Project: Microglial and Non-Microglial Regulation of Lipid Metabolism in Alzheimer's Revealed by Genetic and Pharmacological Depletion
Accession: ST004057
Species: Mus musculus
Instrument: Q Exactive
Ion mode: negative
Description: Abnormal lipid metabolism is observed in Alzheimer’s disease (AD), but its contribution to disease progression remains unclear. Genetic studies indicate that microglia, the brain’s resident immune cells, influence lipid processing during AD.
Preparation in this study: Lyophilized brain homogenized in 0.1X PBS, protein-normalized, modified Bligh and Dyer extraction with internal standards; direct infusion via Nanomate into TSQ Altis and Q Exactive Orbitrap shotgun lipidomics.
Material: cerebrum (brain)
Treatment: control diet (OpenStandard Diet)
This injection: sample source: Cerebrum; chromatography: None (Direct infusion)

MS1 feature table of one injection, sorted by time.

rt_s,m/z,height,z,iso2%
132,768.543,2.6e4,-,-
132,834.568,2.5e4,-,-
132,852.573,1.6e4,-,-
134,598.359,5.2e4,-,-
134,774.496,3.4e4,-,-
135,780.948,5.1e4,-,-
135,794.545,4.3e4,-,-
135,893.427,3.2e4,-,-
135,591.182,2.4e4,-,-
135,918.945,2.2e4,-,-
135,646.953,1.6e4,-,-
135,801.433,3.3e4,-,-
135,948.839,3.0e4,-,-
135,583.229,2.3e4,-,-
135,706.956,2.3e4,-,-
135,704.959,2.2e4,-,-
135,954.839,2.1e4,-,-
135,806.949,2.0e4,-,-
136,693.443,5.8e4,-,-
136,718.440,5.5e4,-,-
136,578.068,5.4e4,-,-
136,627.450,4.9e4,-,-
136,706.937,4.4e4,1,-
136,703.299,4.4e4,-,-
136,943.425,4.2e4,-,-
136,836.941,4.1e4,-,-
136,678.463,4.1e4,-,-
136,691.944,4.0e4,-,-
136,959.421,3.9e4,-,-
136,943.538,3.8e4,-,-
136,710.431,3.8e4,-,-
136,594.961,3.7e4,-,-
136,818.434,3.6e4,-,-
136,789.476,3.6e4,-,-
136,782.432,3.6e4,-,-
136,722.950,3.6e4,-,-
136,841.499,3.6e4,-,-
136,770.503,3.5e4,-,-
136,552.455,3.3e4,-,-
136,807.938,3.2e4,-,-
136,622.956,3.1e4,-,-
136,724.498,3.1e4,-,-
136,718.464,3.1e4,-,-
136,664.346,3.0e4,-,-
136,855.499,2.9e4,-,-
136,704.405,2.9e4,-,-
136,633.331,2.8e4,-,-
136,567.272,2.7e4,-,-
136,951.423,2.7e4,-,-
136,649.952,2.6e4,-,-
136,580.065,2.6e4,-,-
136,859.427,2.5e4,-,-
136,572.959,2.5e4,-,-
136,744.951,2.5e4,-,-
136,657.948,2.5e4,-,-
136,917.486,2.5e4,-,-
136,860.543,2.5e4,-,-
136,560.959,2.5e4,-,-
136,938.830,2.3e4,-,-
136,820.947,2.3e4,-,-
136,746.484,2.1e4,-,-
136,568.450,2.1e4,-,-
136,733.413,2.0e4,-,-
136,660.446,6.9e4,2,-
136,808.928,6.6e4,-,-
136,643.445,5.3e4,-,-
136,608.950,4.9e4,-,-
136,783.930,4.5e4,-,-
136,726.437,3.6e4,-,-
136,676.441,3.3e4,-,-
136,701.439,3.0e4,-,-
136,556.965,2.9e4,-,-
136,772.947,2.8e4,-,-
136,553.278,2.7e4,-,-
136,664.957,2.0e4,-,-
137,709.368,6.9e4,-,-
137,568.955,5.9e4,-,-
137,809.515,5.6e4,-,-
137,751.940,5.4e4,-,-
137,759.464,5.0e4,-,-
137,894.941,4.5e4,-,-
137,713.993,4.5e4,-,-
137,665.438,4.5e4,-,-
137,575.945,4.4e4,-,-
137,557.308,4.2e4,-,-
137,834.567,4.2e4,-,-
137,941.802,4.1e4,-,-
137,768.437,3.9e4,-,-
137,833.927,3.7e4,-,-
137,760.440,3.7e4,-,-
137,646.360,3.7e4,-,-
137,868.430,3.2e4,-,-
137,644.385,3.1e4,-,-
137,961.936,3.0e4,-,-
137,983.844,3.0e4,-,-
137,924.933,3.0e4,-,-
137,920.941,2.9e4,-,-
137,862.555,2.9e4,-,-
137,684.539,2.8e4,-,-
137,800.542,2.8e4,-,-
